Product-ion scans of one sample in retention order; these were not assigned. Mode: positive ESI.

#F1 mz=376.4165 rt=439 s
135.052 88
141.093 85
172.114 90
221.075 85
232.980 93
261.145 85
265.118 98
266.114 100
308.883 91
332.938 86
333.072 91
336.998 79
374.148 88
374.234 85

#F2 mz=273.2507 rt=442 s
95.953 31
155.186 31
158.960 33
181.817 37
188.804 29
194.199 68
199.126 40
209.186 38
213.107 29
230.220 41
235.146 29
236.205 35
254.167 36
271.315 100

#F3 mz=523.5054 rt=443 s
145.102 10
193.191 14
204.141 9
211.217 9
267.159 13
273.181 100
275.194 10
295.104 9
307.224 10
411.696 11
481.383 9
483.337 13
521.256 11
521.349 16

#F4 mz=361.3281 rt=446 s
110.033 27
142.021 13
158.964 14
194.131 13
223.132 14
233.151 29
235.130 100
236.132 18
249.142 14
274.190 81
275.195 47
286.308 18
301.216 17
343.225 25

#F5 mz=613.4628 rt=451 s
157.090 71
221.154 73
275.158 92
299.155 69
345.192 65
429.181 87
432.265 69
439.209 69
474.853 60
480.318 60
497.214 86
522.024 64
525.243 100
567.272 77

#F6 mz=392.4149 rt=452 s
150.090 14
164.106 24
220.167 36
221.175 100
222.178 36
236.159 16
237.171 27
238.181 24
250.179 45
293.207 18
303.185 20
374.301 94
375.303 18
376.314 19

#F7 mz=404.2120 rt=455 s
107.087 25
189.086 26
208.103 25
214.920 24
281.114 30
283.266 40
353.208 25
357.319 25
361.154 25
363.263 25
368.127 82
368.163 25
370.123 100
377.194 26

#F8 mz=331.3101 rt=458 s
135.004 37
161.139 33
171.087 34
179.954 32
200.189 33
217.119 33
245.154 33
257.243 32
258.730 41
267.160 50
275.167 37
288.940 34
329.244 100
329.295 33

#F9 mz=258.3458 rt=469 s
103.091 6
116.107 7
145.973 5
158.157 5
172.135 6
178.988 7
189.163 6
195.148 7
216.270 9
224.159 6
256.263 100

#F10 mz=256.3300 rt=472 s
93.067 55
102.091 100
110.104 56
123.117 44
141.067 48
174.892 45
178.915 49
190.169 99
199.148 92
222.114 45
223.020 48
228.048 47
231.069 44
234.103 49

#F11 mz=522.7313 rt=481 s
97.067 78
126.049 78
206.965 88
222.093 78
233.152 79
270.314 85
288.923 81
388.994 88
455.716 91
483.254 81
486.307 100
488.697 88
489.306 81
521.195 88

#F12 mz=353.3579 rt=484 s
109.100 88
217.140 64
249.146 95
267.158 83
268.161 100
274.270 62
277.197 73
288.926 96
294.681 70
304.202 66
306.250 63
338.344 87
340.223 63
351.250 83

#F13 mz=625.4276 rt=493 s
135.053 32
301.175 47
420.889 31
424.897 90
466.285 31
485.224 31
488.196 31
515.200 31
547.235 100
548.231 36
549.236 39
575.228 40
579.260 43
607.257 57

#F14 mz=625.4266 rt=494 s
133.110 31
141.018 36
288.919 45
346.984 34
405.154 34
415.188 31
488.211 44
505.228 38
547.238 100
548.231 67
564.238 39
566.260 37
576.230 31
623.371 57

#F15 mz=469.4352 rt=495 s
136.014 10
184.924 9
196.125 9
226.947 9
262.920 11
394.871 11
431.001 9
437.294 12
444.031 9
444.988 12
466.535 100
467.307 28
467.536 93
467.794 12

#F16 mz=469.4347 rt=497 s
155.087 14
194.937 13
249.161 13
251.049 12
260.978 10
268.965 12
277.944 12
305.173 11
335.681 12
356.274 10
466.531 100
467.307 18
467.533 96
467.786 10

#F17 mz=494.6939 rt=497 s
109.104 40
121.105 34
158.961 36
177.134 34
203.139 39
239.068 38
288.923 100
291.918 42
316.075 44
356.909 37
362.074 41
427.238 34
455.305 34
477.323 34

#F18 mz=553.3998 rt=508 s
135.009 77
160.120 70
195.087 73
197.124 61
226.950 100
265.991 57
288.923 70
319.253 82
478.834 56
498.280 53
527.986 60
550.630 58
551.212 60
551.383 65

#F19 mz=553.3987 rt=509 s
121.086 66
123.091 67
149.095 66
165.139 76
216.938 79
245.182 71
254.139 72
336.396 64
348.067 67
415.289 66
419.178 100
509.319 67
551.344 89
551.448 67

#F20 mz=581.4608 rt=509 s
165.123 57
353.138 72
362.922 62
385.295 63
388.339 65
421.240 73
422.230 59
422.890 63
467.309 77
473.315 61
490.220 59
493.268 96
508.277 100
509.280 70

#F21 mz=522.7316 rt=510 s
133.091 58
182.894 59
199.134 80
221.072 61
270.314 58
288.925 100
308.138 63
345.011 61
355.234 61
366.159 66
409.825 70
432.754 76
453.167 63
475.425 66

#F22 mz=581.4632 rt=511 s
139.007 54
189.026 67
243.928 54
262.101 66
288.237 69
421.239 100
451.208 55
476.259 67
493.259 66
508.284 69
528.344 55
552.261 59
553.281 58
579.363 78

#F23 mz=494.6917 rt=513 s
158.969 53
170.085 25
222.147 30
226.950 70
265.167 24
288.922 100
337.865 26
362.931 46
391.687 25
417.872 24
424.887 27
430.815 31
492.551 30
492.717 25

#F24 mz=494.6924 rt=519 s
133.066 45
177.113 38
206.044 36
226.947 40
227.959 45
242.289 36
254.135 38
288.921 100
297.163 41
351.081 40
357.158 42
367.852 40
478.510 37
492.545 68

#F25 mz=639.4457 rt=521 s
149.100 29
321.236 45
325.139 27
393.077 27
409.202 36
503.203 28
505.216 42
506.222 48
552.257 30
561.252 100
562.250 61
605.865 27
621.268 32
622.272 32

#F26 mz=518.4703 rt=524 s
107.089 64
158.967 57
162.017 45
165.080 76
209.115 55
220.945 49
235.131 43
270.308 49
362.931 48
385.186 59
477.181 48
500.379 55
515.386 86
516.352 100

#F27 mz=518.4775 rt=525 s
142.936 44
177.113 52
247.093 46
270.328 62
277.112 42
311.687 54
337.851 42
339.194 42
373.207 53
403.950 42
503.352 46
515.385 57
515.852 47
516.413 100

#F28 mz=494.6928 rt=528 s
140.152 51
226.951 95
242.288 46
248.945 56
277.122 50
288.925 100
336.024 56
356.910 61
365.140 51
398.438 49
425.127 52
452.258 57
452.376 51
484.256 50

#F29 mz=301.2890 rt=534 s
104.080 31
141.120 32
182.164 21
220.217 25
239.234 24
240.239 39
257.247 82
258.247 100
259.246 24
260.256 32
276.261 38
280.210 32
280.281 25
281.135 24

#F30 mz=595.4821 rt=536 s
182.126 64
234.150 76
313.197 63
371.229 65
377.222 61
414.970 63
425.316 61
449.239 72
453.215 67
523.276 86
551.301 65
551.432 87
593.392 100
593.470 64

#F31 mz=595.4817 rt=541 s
421.238 88
422.240 28
476.256 21
479.245 49
480.249 25
494.262 22
507.271 30
508.280 20
522.298 88
523.299 44
535.308 20
566.284 27
567.295 100
568.295 35

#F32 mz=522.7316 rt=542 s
198.916 31
226.948 31
268.939 38
270.316 100
271.328 32
281.795 29
324.838 33
380.344 32
387.074 36
480.490 29
492.700 31
519.334 29
520.582 34
522.734 36

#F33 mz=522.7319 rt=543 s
199.126 28
231.082 31
270.313 100
297.297 24
299.197 25
312.155 25
376.338 25
413.710 39
425.993 26
458.023 31
481.184 25
485.058 34
520.581 26
520.924 26

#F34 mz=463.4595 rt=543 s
173.957 100
214.253 67
225.129 81
226.948 67
242.257 81
251.126 83
260.250 67
267.109 77
270.309 65
349.982 73
353.304 73
355.824 87
417.303 71
420.831 83

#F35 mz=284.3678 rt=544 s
84.087 58
135.115 65
169.198 69
190.872 58
192.089 77
198.173 62
207.169 69
208.919 100
223.204 65
247.246 80
248.244 62
259.736 70
268.296 59
282.276 93

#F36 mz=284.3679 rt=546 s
102.094 98
125.130 69
130.120 71
139.113 78
184.886 83
185.777 88
186.184 74
201.221 69
233.182 79
244.242 83
248.750 74
255.053 100
262.707 81
272.035 100

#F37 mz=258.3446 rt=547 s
46.055 34
123.115 36
158.160 34
166.988 36
173.077 53
187.168 32
187.242 40
189.169 41
189.980 35
195.838 43
233.909 36
240.275 33
255.120 33
256.263 100

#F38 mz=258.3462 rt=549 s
94.072 34
111.119 46
156.889 32
163.143 32
185.045 44
195.179 35
200.014 35
202.869 35
213.915 31
219.102 33
223.148 36
231.145 32
251.948 35
256.264 100

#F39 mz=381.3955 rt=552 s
109.101 76
127.112 100
145.944 78
157.048 79
158.966 63
175.151 75
175.957 75
177.113 67
247.121 65
250.844 67
261.059 79
264.940 76
301.151 73
365.360 63

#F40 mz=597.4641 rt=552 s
276.212 18
331.180 17
379.211 17
421.234 22
423.215 24
467.200 17
479.250 22
507.280 20
524.282 74
567.280 19
569.283 21
595.322 100
595.369 20
595.434 21

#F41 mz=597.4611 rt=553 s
395.224 27
423.213 44
467.211 22
478.231 29
479.232 24
481.217 41
495.234 31
524.283 48
525.277 23
567.297 28
569.280 36
570.288 38
595.327 100
595.381 47

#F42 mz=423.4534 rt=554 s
159.032 83
178.168 78
184.891 73
207.060 78
216.914 70
220.928 67
288.913 100
313.205 75
315.022 92
330.999 83
375.766 80
402.264 78
404.954 82
420.324 97

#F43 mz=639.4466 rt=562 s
226.953 51
421.238 54
451.211 60
466.235 49
492.208 55
503.240 54
507.276 43
508.276 46
535.267 94
552.274 100
561.249 39
579.251 71
621.275 72
622.269 45

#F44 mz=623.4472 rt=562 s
499.207 25
503.247 34
504.251 30
517.266 22
518.225 28
535.268 20
545.254 80
546.257 41
564.276 25
573.252 60
574.256 24
605.276 100
606.278 21
621.429 28

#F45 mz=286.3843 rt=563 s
134.053 42
158.964 43
204.963 45
208.028 51
211.967 48
223.011 65
233.866 42
244.074 63
256.118 49
257.189 52
267.196 45
284.213 63
284.258 46
284.291 100

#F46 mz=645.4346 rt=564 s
158.965 31
226.945 100
242.930 32
331.882 30
371.175 34
375.843 32
403.218 41
442.869 36
450.849 30
504.946 31
568.242 31
579.850 32
596.220 30
628.256 46

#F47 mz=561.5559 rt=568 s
217.090 17
226.955 26
227.956 19
288.922 68
335.215 23
428.765 19
446.050 18
497.139 19
541.205 18
558.025 18
558.559 25
559.102 18
559.378 100
559.551 27

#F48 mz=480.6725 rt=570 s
51.012 95
226.953 100
242.294 82
322.654 84
368.971 80
378.344 93
393.229 84
401.331 80
418.975 87
441.102 89
457.171 84
459.906 91
460.312 91
465.303 84

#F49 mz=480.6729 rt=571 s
185.110 42
228.235 100
256.265 43
262.140 41
270.315 44
272.320 40
284.296 40
286.302 39
326.960 40
327.241 55
424.446 51
443.353 46
459.492 44
478.224 42

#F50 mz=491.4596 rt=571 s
123.115 68
220.940 100
226.956 85
270.321 73
271.320 67
288.928 77
342.076 97
356.921 73
383.271 73
442.009 78
450.309 70
471.288 78
489.307 67
489.420 67

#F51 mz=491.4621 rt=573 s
166.097 43
203.899 44
242.287 45
263.120 49
268.137 55
268.293 92
270.309 60
288.918 100
295.037 44
385.377 56
401.235 48
484.282 54
488.363 44
489.388 46

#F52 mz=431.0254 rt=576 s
158.962 17
159.117 7
216.136 8
226.951 100
298.932 6
311.283 10
313.302 7
320.863 10
352.320 32
352.357 7
362.889 6
362.929 8
429.245 10
429.310 8

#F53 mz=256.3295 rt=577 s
100.911 91
113.059 83
119.089 89
125.097 78
152.108 89
165.167 76
181.169 87
184.978 82
238.262 100
239.259 83
240.982 87
241.879 82
243.894 100
254.288 98

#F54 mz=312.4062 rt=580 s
141.098 54
152.032 51
162.049 66
168.000 64
176.898 49
200.206 49
233.264 73
249.875 57
250.908 55
268.844 49
281.128 51
308.383 60
310.185 51
310.309 100

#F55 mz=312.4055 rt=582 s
71.959 65
135.126 49
179.046 61
217.134 62
226.952 49
232.885 58
235.171 66
236.130 51
244.183 51
270.285 69
273.866 51
292.190 58
295.191 51
310.310 100

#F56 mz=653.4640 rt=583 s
226.947 32
421.236 49
422.241 40
466.232 36
503.241 63
504.250 39
522.288 40
549.281 100
566.289 69
567.281 46
575.255 50
593.276 39
594.277 43
635.285 59

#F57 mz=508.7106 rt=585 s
180.126 47
189.171 47
226.953 76
256.259 57
279.159 56
288.923 100
292.925 57
303.196 51
405.323 47
438.356 51
475.283 63
478.333 47
488.284 47
505.318 49

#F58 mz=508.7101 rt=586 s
141.049 61
184.926 74
193.158 61
243.186 52
245.943 63
256.305 100
306.893 97
338.341 63
342.191 53
378.843 53
378.928 52
439.147 76
464.509 54
490.551 55

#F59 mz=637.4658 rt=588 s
362.926 17
423.247 19
430.909 21
473.229 22
503.239 37
504.242 25
549.284 23
559.269 100
560.272 38
578.287 23
587.264 24
588.265 18
619.288 63
620.289 29

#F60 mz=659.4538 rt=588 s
226.950 48
255.212 31
314.874 33
320.865 44
362.930 30
444.208 33
456.835 38
538.251 30
583.276 31
599.266 58
600.266 42
627.252 100
641.279 60
657.352 41

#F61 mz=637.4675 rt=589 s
226.952 8
459.216 9
473.233 11
503.245 14
504.249 8
549.285 17
559.271 100
560.274 44
561.277 9
587.265 30
588.267 13
619.292 75
620.296 30
621.299 8

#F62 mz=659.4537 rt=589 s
456.839 40
521.193 28
537.234 30
540.199 37
559.264 32
599.260 100
600.266 35
609.237 54
627.255 32
628.260 22
629.270 28
641.264 28
642.280 35
643.276 27

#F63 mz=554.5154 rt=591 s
133.085 69
135.083 68
158.965 74
173.158 71
199.098 58
267.271 82
284.293 68
341.191 91
409.935 62
535.573 69
543.372 68
551.892 71
552.292 66
552.409 100

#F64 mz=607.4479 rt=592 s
218.924 21
263.124 44
447.217 28
449.216 22
459.204 24
460.221 34
505.213 30
519.284 36
547.271 100
548.277 57
570.003 24
576.381 33
604.416 22
605.429 25

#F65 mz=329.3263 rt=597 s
142.095 53
154.951 60
205.097 77
207.226 52
249.843 49
257.270 69
259.069 54
278.219 53
285.269 100
286.279 79
303.237 48
327.137 51
327.203 65
327.353 53

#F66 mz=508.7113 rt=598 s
166.091 38
188.103 38
232.131 90
236.925 37
256.265 100
256.305 56
284.292 37
306.895 63
329.247 43
373.218 56
410.481 49
447.805 51
459.667 42
474.446 40

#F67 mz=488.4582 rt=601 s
226.950 57
228.960 47
249.114 64
263.153 53
288.915 75
352.891 52
443.981 47
453.320 53
477.337 81
485.286 100
485.352 69
486.342 65
486.444 53
486.790 47

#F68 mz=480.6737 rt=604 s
144.984 61
149.134 59
231.248 54
263.256 55
283.310 61
288.927 62
306.907 61
352.895 54
357.948 56
371.160 52
400.395 59
460.484 55
464.531 56
478.539 100

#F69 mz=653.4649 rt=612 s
184.891 30
226.950 31
479.263 46
480.248 35
481.249 30
491.207 31
504.234 57
535.279 32
560.272 30
579.259 63
580.262 100
581.265 29
621.281 29
651.326 29

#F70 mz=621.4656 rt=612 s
226.952 28
297.187 25
310.301 26
456.831 24
460.221 25
461.237 28
462.242 31
484.804 24
546.276 24
561.288 100
562.282 73
562.337 41
563.287 26
593.286 29

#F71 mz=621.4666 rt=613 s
146.118 69
226.950 26
460.216 22
488.271 15
505.225 16
522.589 24
533.255 41
561.287 100
562.290 63
563.294 17
593.270 17
593.304 16
618.421 26
619.439 18

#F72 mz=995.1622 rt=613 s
522.596 100
523.598 39
524.598 13

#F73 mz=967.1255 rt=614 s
158.963 13
179.120 5
226.954 9
259.255 4
489.406 5
492.566 7
494.366 5
494.565 100
495.299 56
495.568 55
496.300 23
496.576 11
497.299 8
714.874 6

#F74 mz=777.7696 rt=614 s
158.967 77
226.952 100
226.989 40
239.092 46
305.176 45
309.135 44
406.393 40
480.577 41
514.415 57
536.531 41
643.289 64
674.833 50
709.834 40
774.889 54

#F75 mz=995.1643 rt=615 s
158.960 4
226.949 8
242.919 5
318.858 5
430.909 7
522.596 100
523.599 53
523.658 5
524.596 10
572.267 5
604.875 5
655.788 5
719.845 5
845.073 5

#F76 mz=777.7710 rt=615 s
158.963 79
226.952 100
276.129 75
305.142 59
305.167 67
378.905 78
430.914 84
438.852 58
441.152 57
457.452 59
546.811 64
641.110 82
744.486 58
775.878 74

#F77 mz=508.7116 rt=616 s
127.148 55
223.963 52
242.929 54
256.265 60
256.297 100
270.285 55
270.312 57
284.333 53
323.752 53
381.699 52
414.775 69
466.935 52
489.815 57
506.307 61

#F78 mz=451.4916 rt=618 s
180.984 75
185.902 100
226.249 60
229.849 66
316.855 79
378.166 98
381.292 62
385.174 81
396.412 66
406.333 74
413.305 87
432.147 85
448.294 68
449.204 55

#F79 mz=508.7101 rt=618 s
157.016 82
158.959 84
202.952 72
226.958 73
242.275 67
306.911 67
338.183 82
368.899 70
436.842 90
464.527 94
485.821 81
499.863 78
506.542 97
506.579 100

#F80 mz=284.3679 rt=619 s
53.913 44
90.977 45
96.082 48
112.115 44
113.095 49
129.832 56
129.945 44
154.145 40
193.172 42
211.012 54
226.951 49
235.922 59
242.848 52
266.295 100

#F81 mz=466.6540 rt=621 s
129.053 39
215.069 40
226.953 38
243.286 100
264.921 46
265.962 55
271.317 42
290.835 59
329.238 44
374.664 42
397.791 39
440.467 49
463.271 55
464.505 41

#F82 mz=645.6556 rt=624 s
158.965 96
188.909 58
242.925 58
265.145 61
301.180 58
342.088 57
371.162 57
469.834 57
507.136 57
601.446 58
606.512 73
643.377 100
643.683 64
643.900 70

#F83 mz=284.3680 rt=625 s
73.069 61
141.988 62
147.994 51
159.982 52
163.077 62
192.862 56
211.241 67
217.085 57
232.130 58
257.008 54
261.903 100
265.738 52
268.304 57
282.225 54

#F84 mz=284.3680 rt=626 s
78.012 74
107.141 58
135.106 76
137.135 61
139.097 72
203.219 63
203.980 82
216.921 59
217.123 61
243.143 73
261.902 78
266.280 89
281.923 59
282.277 100

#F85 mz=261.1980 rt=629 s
100.127 35
105.970 41
142.826 36
154.135 45
165.093 36
185.113 36
196.147 33
258.276 45
259.028 36
259.082 32
259.127 45
259.173 45
259.284 100

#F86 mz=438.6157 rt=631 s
179.112 56
184.889 70
243.283 44
304.017 65
314.102 62
331.173 58
357.143 64
359.093 68
371.158 68
435.794 58
436.496 100

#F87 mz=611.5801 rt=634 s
146.124 76
162.037 59
283.270 59
296.872 66
310.925 63
352.892 59
446.829 69
472.899 100
478.834 61
576.383 80
577.295 72
579.348 69
600.431 63
609.084 61

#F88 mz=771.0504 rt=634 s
158.965 13
226.952 100
362.929 40
371.160 16
430.914 44
464.882 9
496.248 9
498.904 18
499.129 9
566.889 19
566.963 9
634.872 15
766.672 15
766.796 9

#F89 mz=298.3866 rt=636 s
158.961 72
162.019 34
164.141 30
182.895 35
184.888 100
210.221 33
214.996 31
216.829 36
252.880 29
254.278 27
285.138 39

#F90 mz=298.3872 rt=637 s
146.941 22
182.895 31
184.888 100
228.963 22
253.885 21
256.268 27
296.210 37

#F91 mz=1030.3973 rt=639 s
294.941 11
362.925 10
420.886 9
442.872 7
494.566 100
495.570 24
522.600 12
523.601 9
564.318 9
574.564 7
676.810 7
760.836 7
959.654 7
1007.006 7

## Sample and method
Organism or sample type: Cyanobacteria
Mass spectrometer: maXis
Preparation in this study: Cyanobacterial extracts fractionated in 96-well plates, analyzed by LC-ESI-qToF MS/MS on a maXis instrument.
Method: LC-ESI-qToF MS/MS, maXis
Study: Cyanobacteria
MassIVE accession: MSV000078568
